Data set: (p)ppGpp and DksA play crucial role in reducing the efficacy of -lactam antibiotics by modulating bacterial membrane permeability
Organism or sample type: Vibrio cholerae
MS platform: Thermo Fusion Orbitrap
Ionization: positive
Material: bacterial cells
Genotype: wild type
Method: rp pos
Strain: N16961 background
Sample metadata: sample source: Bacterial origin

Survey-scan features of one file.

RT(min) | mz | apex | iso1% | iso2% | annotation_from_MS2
3.10 | 148.9758 | 8.8e4 | - | - |
3.13 | 308.0812 | 5.4e4 | 30 | - |
3.16 | 307.0833 | 5.6e5 | 24 | - |
3.19 | 86.0966 | 4.1e5 | 5 | - |
3.22 | 132.1020 | 2.4e6 | 7 | - |
3.22 | 445.1202 | 9.6e5 | 28 | - |
3.31 | 148.9758 | 7.8e4 | - | - |
3.34 | 284.0990 | 6.7e4 | - | - | C10H14N5O5+
3.34 | 152.0567 | 6.6e4 | - | - |
3.57 | 268.1042 | 2.4e6 | 10 | - |
3.66 | 234.0972 | 9.3e4 | 12 | - |
3.72 | 169.0472 | 1.7e5 | - | - |
3.72 | 129.0547 | 9.4e4 | - | - |
3.84 | 447.1166 | 2.0e5 | - | - |
3.84 | 162.9914 | 6.2e4 | - | - |
3.84 | 104.9635 | 5.0e4 | - | - |
3.87 | 284.0992 | 4.2e6 | 11 | - | C10H14N5O5+
3.87 | 152.0568 | 7.0e5 | - | - | C5H6N5O+
3.87 | 306.0810 | 1.7e5 | - | - |
3.87 | 261.1446 | 8.8e4 | - | - |
3.90 | 269.0883 | 3.5e6 | 11 | - |
3.90 | 137.0459 | 3.2e6 | 6 | - |
3.90 | 291.0701 | 7.1e5 | 10 | - |
3.90 | 194.1176 | 1.8e5 | 11 | - | C11H16NO2+
3.90 | 430.1570 | 1.1e5 | - | - |
3.90 | 307.0440 | 8.2e4 | - | - |
3.90 | 353.0406 | 5.0e4 | - | - |
3.96 | 247.1289 | 1.5e5 | - | - | Val-Glu, C10H18N2O5 [M+H]+
3.99 | 219.1339 | 8.7e4 | - | - | C9H19N2O4+
4.01 | 462.1467 | 7.1e4 | - | - |
4.04 | 375.1147 | 1.5e5 | - | - |
4.07 | 228.1161 | 1.8e5 | - | - |
4.07 | 162.9914 | 6.5e4 | - | - |
4.10 | 137.0459 | 9.4e4 | - | - |
4.13 | 190.1074 | 5.3e4 | - | - |
4.13 | 199.6054 | 4.9e4 | - | - |
4.16 | 263.0697 | 2.9e5 | - | - | C9H15N2O5S+
4.16 | 480.1284 | 1.5e5 | 15 | - | C17H26N3O11S+
4.16 | 195.1233 | 1.2e5 | - | - |
4.19 | 464.0814 | 2.0e5 | 14 | - | 2-[[9-[(2S,3S,4R,5R)-3,4-dihydroxy-5-(phosphonooxymethyl)oxolan-2-yl]purin-6-yl]amino]butanedioic acid, C14H18N5O11P [M+H]+
4.31 | 162.9914 | 6.7e4 | - | - |
4.37 | 597.6781 | 4.7e5 | 53 | - |
4.37 | 608.6693 | 1.4e5 | 49 | - |
4.37 | 624.6368 | 6.3e4 | 49 | - |
4.37 | 624.1336 | 4.8e4 | 64 | - |
4.40 | 276.1079 | 1.7e6 | 12 | - |
4.40 | 298.0898 | 8.8e5 | - | - |
4.43 | 318.1660 | 3.3e5 | - | - | C13H24N3O6+
4.49 | 116.9860 | 2.6e5 | - | - |
4.49 | 348.1765 | 6.1e4 | - | - |
4.54 | 479.1872 | 3.3e5 | 21 | - |
4.54 | 501.1692 | 1.4e5 | - | - |
4.57 | 166.0863 | 4.1e6 | 10 | - | C9H12NO2+
4.57 | 137.1327 | 9.7e5 | - | - |
4.57 | 120.0809 | 6.6e5 | - | - | C8H10N+
4.60 | 162.9914 | 7.3e4 | - | - |
4.60 | 288.1918 | 7.1e4 | - | - |
4.63 | 163.9767 | 4.1e5 | - | - |
4.66 | 362.1923 | 6.4e4 | - | - |
4.69 | 162.9914 | 8.0e4 | - | - |
4.69 | 403.1276 | 5.6e4 | 27 | 24 |
4.75 | 649.2760 | 6.5e4 | - | - |
4.84 | 255.0588 | 4.8e5 | 10 | - |
4.84 | 233.0768 | 2.4e5 | 9 | - |
4.84 | 215.0662 | 1.2e5 | 9 | - | C8H11N2O5+
4.84 | 187.0713 | 6.8e4 | - | - |
4.87 | 250.1034 | 1.4e5 | 8 | - |
4.90 | 220.1180 | 8.8e5 | - | - | pantothenic acid, C9H17NO5 [M+H]+
4.90 | 302.1962 | 4.4e5 | - | - |
4.90 | 242.0999 | 3.9e5 | - | - |
4.90 | 116.9860 | 3.1e5 | - | - |
4.90 | 260.1605 | 9.4e4 | - | - |
4.90 | 261.1445 | 8.8e4 | - | - |
4.90 | 217.1046 | 6.8e4 | - | - |
4.93 | 209.0421 | 5.3e5 | - | - |
4.93 | 187.0601 | 1.0e5 | - | - | C8H11O5+
4.93 | 203.1390 | 5.6e4 | - | - |
4.99 | 237.0793 | 5.0e4 | - | - |
5.02 | 243.1830 | 3.0e5 | 30 | - |
5.05 | 233.1496 | 1.4e5 | - | - |
5.08 | 326.1097 | 5.6e6 | 13 | - |
5.08 | 348.0915 | 5.4e5 | - | - |
5.08 | 152.0567 | 2.4e5 | - | - |
5.08 | 364.0655 | 5.2e4 | - | - |
5.17 | 311.0988 | 2.7e6 | 14 | - | C12H15N4O6+
5.17 | 333.0806 | 5.8e5 | - | - | C12H14N4NaO6+
5.17 | 137.0459 | 2.4e5 | - | - |
5.19 | 719.3093 | 9.0e5 | 32 | - |
5.19 | 534.2770 | 3.4e5 | 23 | - | C22H40N5O10+
5.25 | 730.2427 | 5.3e4 | - | - |
5.25 | 121.0077 | 5.2e4 | - | - |
5.28 | 365.6251 | 5.6e4 | - | - |
5.31 | 229.1547 | 2.1e5 | 13 | - |
5.31 | 302.2075 | 1.5e5 | 14 | - |
5.43 | 298.0969 | 3.3e5 | - | - | 5'-methylthioadenosine, C11H15N5O3S [M+H]+
5.43 | 311.0986 | 6.0e4 | - | - |
5.49 | 293.1909 | 1.4e5 | - | - |
5.52 | 231.1703 | 8.7e4 | - | - |
5.55 | 261.1309 | 6.3e4 | - | - |
5.55 | 239.1490 | 5.6e4 | - | - |
5.58 | 205.0973 | 8.1e5 | 11 | - | Tryptophan, C11H12N2O2 [M+H]+
5.58 | 188.0706 | 2.6e5 | - | - |
5.67 | 362.1922 | 7.2e4 | - | - | C15H28N3O7+
5.70 | 181.9872 | 4.9e4 | - | - |
5.73 | 174.0220 | 1.2e5 | 7 | - | C6H8NO3S+
5.81 | 252.6369 | 6.8e4 | - | - |
5.84 | 371.2169 | 5.4e5 | 62 | - |
5.84 | 343.7079 | 1.3e5 | - | - |
5.84 | 556.3216 | 1.1e5 | - | - |
5.84 | 300.1918 | 6.3e4 | - | - |
5.90 | 231.1704 | 2.8e5 | 10 | - | C11H23N2O3+
5.96 | 162.9914 | 9.0e4 | - | - |
6.02 | 148.9758 | 4.9e4 | - | - |
6.05 | 125.0390 | 8.5e4 | - | - |
6.05 | 786.1646 | 6.3e4 | - | - |
6.08 | 346.1974 | 1.1e6 | 16 | - |
6.08 | 185.0808 | 2.0e5 | 9 | - | C9H13O4+
6.08 | 207.0628 | 1.1e5 | 11 | - | C9H12NaO4+
6.08 | 305.1572 | 5.4e4 | - | - |
6.08 | 300.2022 | 4.8e4 | - | - |
6.26 | 373.0378 | 5.3e4 | - | - |
6.52 | 665.3176 | 6.6e4 | - | - |
6.58 | 457.1119 | 2.4e5 | 17 | - | C17H22N4O9P+
6.58 | 344.2280 | 6.7e4 | - | - |
6.64 | 348.2134 | 2.0e5 | 62 | - |
6.64 | 521.8165 | 5.4e4 | 50 | - |
6.67 | 377.2242 | 1.4e5 | 48 | - |
6.70 | 414.8971 | 5.0e5 | 63 | - |
6.73 | 621.8420 | 5.4e4 | 65 | - |
6.76 | 245.1860 | 4.0e5 | 14 | - |
6.76 | 149.0026 | 2.5e5 | - | - |
6.76 | 167.0131 | 6.0e4 | - | - |
6.79 | 328.2232 | 6.9e4 | - | - |
6.99 | 359.2290 | 1.1e5 | - | - | C16H31N4O5+
6.99 | 388.2541 | 8.6e4 | - | - |
7.14 | 340.2595 | 5.3e4 | - | - |
7.20 | 360.2131 | 1.3e6 | 18 | - | C16H30N3O6+
7.20 | 443.7660 | 3.8e5 | 41 | - |
7.23 | 127.0754 | 6.0e4 | - | - |
7.26 | 432.2804 | 8.9e4 | - | - |
7.26 | 437.2358 | 5.3e4 | - | - |
7.46 | 714.8575 | 7.6e4 | - | - |
7.46 | 239.0890 | 6.7e4 | - | - |
7.46 | 217.1071 | 5.5e4 | - | - |
7.49 | 476.3066 | 7.8e4 | - | - |
7.55 | 241.0682 | 1.5e5 | - | - |
7.55 | 236.1129 | 8.2e4 | - | - |
7.58 | 159.0652 | 6.0e4 | - | - |
7.64 | 520.3329 | 8.1e4 | - | - |
7.67 | 182.1904 | 1.3e5 | - | - |
7.67 | 231.1704 | 5.5e4 | - | - |
7.76 | 183.0628 | 8.3e4 | - | - |
7.76 | 197.0785 | 5.2e4 | - | - |
7.79 | 87.0806 | 2.0e5 | - | - | C5H11O+
7.82 | 111.0806 | 3.2e5 | 10 | - | C7H11O+
7.82 | 177.1122 | 8.8e4 | - | - |
7.82 | 374.2287 | 7.4e4 | 21 | - |
7.84 | 199.0941 | 3.1e5 | 9 | - |
7.90 | 175.0358 | 9.8e4 | - | - | C6H11N2S2+
7.90 | 197.0177 | 6.5e4 | - | - |
8.02 | 432.2530 | 6.4e4 | - | - |
8.05 | 141.0911 | 6.0e4 | - | - |
8.08 | 487.2189 | 1.7e6 | 26 | 5 | C24H31N4O7+
8.11 | 321.1309 | 1.7e5 | 17 | - |
8.11 | 288.2534 | 7.4e4 | 17 | - | C16H34NO3+
8.11 | 167.1062 | 6.1e4 | - | - |
8.14 | 299.1490 | 4.8e4 | - | - |
8.20 | 142.1227 | 1.2e5 | 9 | - | C8H16NO+
8.20 | 241.2038 | 4.8e4 | - | - |
8.26 | 185.1149 | 8.9e5 | 9 | - |
8.26 | 163.1329 | 5.1e5 | 8 | - |
8.26 | 103.0755 | 1.4e5 | - | - |
8.26 | 107.0704 | 8.4e4 | - | - |
8.26 | 304.2483 | 6.9e4 | 16 | - |
8.29 | 223.1304 | 1.3e5 | 13 | - |
8.34 | 211.0941 | 2.4e5 | - | - |
8.34 | 469.2770 | 1.2e5 | - | - |
8.34 | 217.1435 | 7.2e4 | - | - |
8.34 | 290.2690 | 5.6e4 | - | - |
8.34 | 189.1121 | 5.3e4 | - | - |
8.37 | 730.8505 | 6.2e4 | - | - |
8.37 | 570.3267 | 5.9e4 | - | - |
8.40 | 243.0877 | 1.2e5 | - | - | lumichrome, C12H10N4O2 [M+H]+
8.43 | 217.0472 | 1.6e5 | - | - |
8.43 | 163.0390 | 1.2e5 | - | - |
8.46 | 197.0784 | 2.3e5 | - | - |
8.46 | 180.0512 | 4.9e4 | - | - |
8.49 | 163.0754 | 1.4e5 | 9 | - |
8.49 | 185.0573 | 8.3e4 | - | - |
8.55 | 83.0857 | 1.0e5 | - | - |
8.67 | 139.0754 | 9.8e4 | - | - |
8.70 | 213.1098 | 1.5e7 | 10 | 1 |
8.70 | 191.1279 | 8.2e6 | 10 | 1 | C9H19O4+
8.70 | 208.1545 | 1.6e6 | 10 | - | C9H22NO4+
8.70 | 73.0286 | 1.4e6 | 4 | - |
8.70 | 135.0653 | 4.3e5 | - | - |
8.70 | 132.9584 | 4.2e5 | - | - |
8.70 | 275.0802 | 3.2e5 | - | - |
8.70 | 291.0526 | 2.0e5 | - | - |
8.70 | 759.1833 | 2.0e5 | 39 | 9 |
8.70 | 229.0837 | 1.8e5 | - | - |
8.70 | 259.1027 | 1.2e5 | - | - |
8.70 | 145.1224 | 1.1e5 | - | - |
8.70 | 195.1380 | 8.7e4 | - | - |
8.70 | 101.0962 | 8.0e4 | - | - |
8.70 | 236.1856 | 6.5e4 | - | - |
8.70 | 89.0599 | 6.3e4 | - | - |
8.73 | 211.1330 | 4.1e6 | 14 | 1 | C12H19O3+
8.73 | 233.1150 | 2.1e6 | 12 | - | C12H18NaO3+
8.73 | 114.0915 | 8.4e5 | - | - | C6H12NO+
8.73 | 116.9861 | 5.5e5 | - | - |
8.73 | 423.2354 | 4.6e5 | - | - |
8.75 | 271.0941 | 3.2e5 | 14 | - |
8.75 | 249.1122 | 2.2e5 | 13 | - | C14H17O4+
8.75 | 266.1387 | 1.7e5 | - | - | C14H20NO4+
8.75 | 203.1067 | 7.9e4 | - | - |
8.78 | 257.1359 | 2.5e5 | - | - |
8.78 | 84.9599 | 2.0e5 | - | - |
8.78 | 252.1806 | 1.3e5 | - | - |
8.78 | 235.1540 | 1.2e5 | - | - |
8.78 | 225.1097 | 6.1e4 | - | - |
8.81 | 261.1097 | 8.9e4 | - | - |
8.81 | 239.1279 | 5.7e4 | - | - |
8.81 | 151.0754 | 5.6e4 | - | - |
8.84 | 179.1066 | 9.8e4 | - | - |
8.87 | 117.0911 | 2.2e5 | 7 | - |
8.87 | 197.1172 | 9.9e4 | - | - |
8.87 | 219.0991 | 9.3e4 | - | - |
8.87 | 237.1097 | 8.4e4 | - | - |
8.87 | 183.0992 | 8.1e4 | - | - |
8.87 | 294.1700 | 6.7e4 | - | - |
8.87 | 288.2533 | 5.7e4 | - | - |
8.87 | 214.0896 | 5.3e4 | - | - |
8.90 | 211.1693 | 1.5e5 | 13 | - | C13H23O2+
8.90 | 246.2428 | 7.7e4 | - | - |
8.93 | 750.1883 | 1.9e5 | 40 | - |
8.93 | 772.1705 | 5.9e4 | - | - |
8.93 | 87.0442 | 5.3e4 | - | - |
8.96 | 193.1587 | 3.1e5 | - | - | C13H21O+
8.96 | 227.1253 | 2.4e5 | - | - |
8.96 | 233.1512 | 2.3e5 | - | - |
8.96 | 205.1434 | 9.7e4 | - | - |
8.96 | 214.1801 | 5.6e4 | - | - |
8.96 | 207.0992 | 5.2e4 | - | - |
8.99 | 431.1888 | 1.1e5 | - | - |
8.99 | 163.0795 | 5.2e4 | - | - |
9.05 | 275.0890 | 9.4e4 | - | - |
9.05 | 167.1067 | 9.0e4 | - | - |
9.05 | 203.1066 | 7.7e4 | - | - |
9.05 | 307.0306 | 7.3e4 | 32 | - |
9.05 | 335.2541 | 5.4e4 | 18 | - |
9.11 | 279.1591 | 2.3e5 | - | - | C16H23O4+
9.11 | 227.1253 | 1.4e5 | - | - |
9.11 | 151.1118 | 6.6e4 | - | - |
9.11 | 307.2814 | 5.9e4 | - | - |
9.11 | 169.1223 | 5.7e4 | - | - |
9.14 | 193.1587 | 3.9e5 | 15 | - | C13H21O+
9.14 | 233.1512 | 2.4e5 | 13 | - | C13H22NaO2+
9.14 | 301.1410 | 7.4e4 | - | - |
9.16 | 245.0785 | 9.7e5 | 13 | - |
9.16 | 223.0965 | 3.8e5 | - | - |
9.16 | 177.0547 | 3.5e5 | - | - |
9.16 | 283.2244 | 2.1e5 | - | - | C15H32NaO3+
9.16 | 149.0234 | 1.5e5 | - | - |
9.16 | 255.1566 | 1.3e5 | - | - |
9.16 | 279.1202 | 6.6e4 | - | - |
9.16 | 163.0390 | 6.0e4 | - | - |
9.16 | 225.1485 | 5.2e4 | - | - |
9.16 | 293.1359 | 4.9e4 | - | - |
9.16 | 251.1282 | 4.8e4 | - | - |
9.19 | 244.1908 | 1.9e5 | - | - | C13H26NO3+
9.19 | 213.1461 | 1.2e5 | - | - |
9.19 | 225.1097 | 5.7e4 | - | - |
9.19 | 191.1642 | 4.9e4 | - | - |
9.22 | 268.1544 | 1.1e6 | - | - |
9.22 | 273.1098 | 7.3e5 | 16 | - |
9.22 | 301.1047 | 2.3e5 | - | - |
9.22 | 191.1067 | 1.8e5 | 14 | - | C12H15O2+
9.22 | 118.9791 | 1.4e5 | - | - |
9.22 | 283.1541 | 1.3e5 | - | - |
9.22 | 195.1016 | 9.1e4 | - | - |
9.22 | 213.0887 | 9.0e4 | - | - |
9.22 | 97.1013 | 8.5e4 | - | - |
9.22 | 209.1148 | 6.9e4 | - | - |
9.22 | 193.1223 | 6.8e4 | - | - |
9.22 | 159.1169 | 5.7e4 | - | - |
9.22 | 187.1117 | 4.9e4 | - | - |
9.25 | 228.1960 | 1.8e6 | - | - | C13H26NO2+
9.25 | 255.1594 | 1.6e6 | 16 | - | C14H23O4+
9.25 | 277.1412 | 1.3e6 | 16 | - | C14H22NaO4+
9.25 | 282.2041 | 9.0e5 | - | - |
9.25 | 272.1857 | 7.6e5 | 17 | - | C14H26NO4+
9.25 | 162.0762 | 7.6e5 | - | - | C6H12NO4+
9.25 | 250.1778 | 3.1e5 | - | - |
9.25 | 197.1536 | 1.0e5 | 13 | - |
9.25 | 219.1355 | 7.8e4 | - | - |
9.25 | 243.1955 | 5.2e4 | - | - |
9.28 | 158.1541 | 1.8e6 | 10 | - | C9H20NO+
9.28 | 180.1359 | 3.6e5 | - | - |
9.28 | 247.1305 | 3.3e5 | 16 | - | C13H20NaO3+
9.28 | 242.1751 | 1.5e5 | - | - |
9.28 | 171.1380 | 1.5e5 | 9 | - |
9.28 | 193.1199 | 1.4e5 | 12 | - |
9.28 | 179.1431 | 1.0e5 | - | - |
9.28 | 253.0836 | 9.8e4 | - | - |
9.28 | 279.0934 | 6.7e4 | - | - |
9.28 | 185.0961 | 4.8e4 | - | - |
9.31 | 404.2070 | 1.8e6 | 22 | - | C22H30NO6+
9.31 | 409.1623 | 1.6e6 | 23 | - |
9.31 | 387.1803 | 9.1e5 | - | - | C22H27O6+
9.31 | 133.0347 | 2.7e5 | 4 | - |
9.31 | 195.1380 | 2.1e5 | 10 | - |
9.31 | 164.9845 | 2.0e5 | - | - |
9.31 | 217.1202 | 9.4e4 | - | - |
9.31 | 261.1460 | 8.7e4 | - | - |
9.31 | 135.0805 | 7.9e4 | - | - |
9.31 | 342.0655 | 7.6e4 | - | - |
9.34 | 341.8147 | 8.3e4 | - | - |
9.34 | 223.1330 | 7.8e4 | - | - |
9.34 | 298.2433 | 7.5e4 | - | - |
9.37 | 353.6397 | 1.6e6 | 39 | - |
9.37 | 706.2718 | 6.6e5 | 34 | - |
9.37 | 179.1067 | 1.8e5 | - | - | C11H15O2+
9.37 | 321.1309 | 1.1e5 | - | - |
9.37 | 249.1487 | 8.1e4 | - | - |
9.37 | 289.1410 | 7.7e4 | - | - |
9.37 | 267.1592 | 7.3e4 | - | - |
9.37 | 177.1274 | 6.8e4 | - | - |
9.40 | 235.1693 | 1.9e5 | 20 | - | C15H23O2+
9.40 | 223.1693 | 9.0e4 | 16 | - |
9.43 | 376.2596 | 5.8e7 | 22 | 2 | C21H34N3O3+
9.43 | 773.4937 | 9.9e6 | 47 | 12 |
9.43 | 768.5382 | 5.8e6 | 48 | 11 |
9.43 | 751.5115 | 3.2e6 | - | - |
9.43 | 421.3173 | 5.8e5 | 27 | - |
9.43 | 449.3485 | 5.6e5 | 26 | - |
9.43 | 476.1842 | 5.4e5 | - | - |
9.43 | 444.2344 | 3.3e5 | 29 | 11 |
9.43 | 455.3018 | 2.2e5 | - | - |
9.43 | 225.1486 | 9.1e4 | - | - |
9.46 | 393.2862 | 2.1e7 | 22 | 3 |
9.46 | 398.2415 | 2.0e7 | 23 | 3 |
9.46 | 460.2118 | 5.6e5 | - | - |
9.46 | 537.3284 | 5.2e5 | 32 | - |
9.46 | 116.9859 | 4.2e5 | - | - |
9.46 | 414.2154 | 2.3e5 | - | - |
9.46 | 230.2479 | 2.2e5 | - | - |
9.46 | 463.3277 | 1.7e5 | - | - |
9.46 | 225.1961 | 1.3e5 | - | - |
9.49 | 235.1331 | 8.2e4 | - | - |
9.49 | 87.0441 | 6.5e4 | - | - |
9.52 | 241.1407 | 1.2e6 | 12 | - | C11H22NaO4+
9.52 | 251.1276 | 6.2e5 | - | - | C14H19O4+
9.52 | 219.1589 | 5.6e5 | 12 | - | C11H23O4+
9.52 | 273.1093 | 3.2e5 | - | - |
9.52 | 393.1908 | 1.1e5 | - | - |
9.52 | 583.2543 | 1.1e5 | - | - |
9.52 | 415.3164 | 1.1e5 | - | - |
9.52 | 173.1535 | 1.0e5 | - | - |
9.52 | 257.1146 | 7.7e4 | - | - |
9.52 | 115.1118 | 5.5e4 | - | - |
9.55 | 317.1725 | 5.4e5 | 17 | - |
9.55 | 333.1668 | 3.4e5 | - | - |
9.55 | 277.1795 | 2.5e5 | - | - | C17H25O3+
9.55 | 449.1493 | 1.9e5 | - | - |
9.58 | 295.1905 | 4.1e5 | - | - | C17H27O4+
9.58 | 288.2897 | 2.9e5 | 17 | - |
9.58 | 217.1223 | 1.6e5 | - | - |
9.58 | 175.1118 | 1.3e5 | - | - |
9.58 | 321.1309 | 6.3e4 | - | - |
9.60 | 304.3000 | 4.0e7 | 22 | 2 | C21H38N [M]+
9.60 | 170.0964 | 1.4e5 | - | - | C12H12N+
9.60 | 201.1250 | 1.1e5 | - | - |
9.60 | 282.1700 | 8.1e4 | - | - |
9.63 | 201.1274 | 1.2e5 | - | - |
9.63 | 271.1304 | 1.1e5 | - | - |
9.63 | 244.2635 | 7.7e4 | - | - |
9.63 | 249.1097 | 7.3e4 | - | - |
9.63 | 267.1568 | 6.2e4 | - | - |
9.66 | 437.1936 | 2.2e6 | 26 | - |
9.66 | 432.2383 | 2.2e6 | 25 | - |
9.66 | 415.2116 | 1.2e6 | 25 | - |
9.66 | 249.1850 | 7.1e5 | 18 | - | C16H25O2+
9.66 | 576.2804 | 2.7e5 | - | - |
9.66 | 149.0961 | 1.5e5 | - | - |
9.66 | 460.2694 | 1.2e5 | - | - |
9.66 | 502.2800 | 1.1e5 | 37 | - |
9.66 | 287.1408 | 8.8e4 | - | - |
9.66 | 237.1489 | 7.2e4 | - | - |
9.69 | 181.1587 | 3.2e5 | - | - |
9.69 | 195.1015 | 3.2e5 | - | - |
9.69 | 203.1407 | 1.1e5 | - | - |
9.69 | 221.1537 | 1.1e5 | - | - |
9.69 | 189.1274 | 5.1e4 | - | - |
9.72 | 162.9914 | 5.0e4 | - | - |
9.75 | 293.1748 | 5.1e5 | - | - | C17H25O4+
9.75 | 315.1567 | 4.7e5 | - | - |
9.75 | 412.3211 | 4.6e5 | 29 | - |
9.75 | 239.1617 | 3.6e5 | 14 | - |
9.75 | 233.1537 | 2.7e5 | 18 | - | C15H21O2+
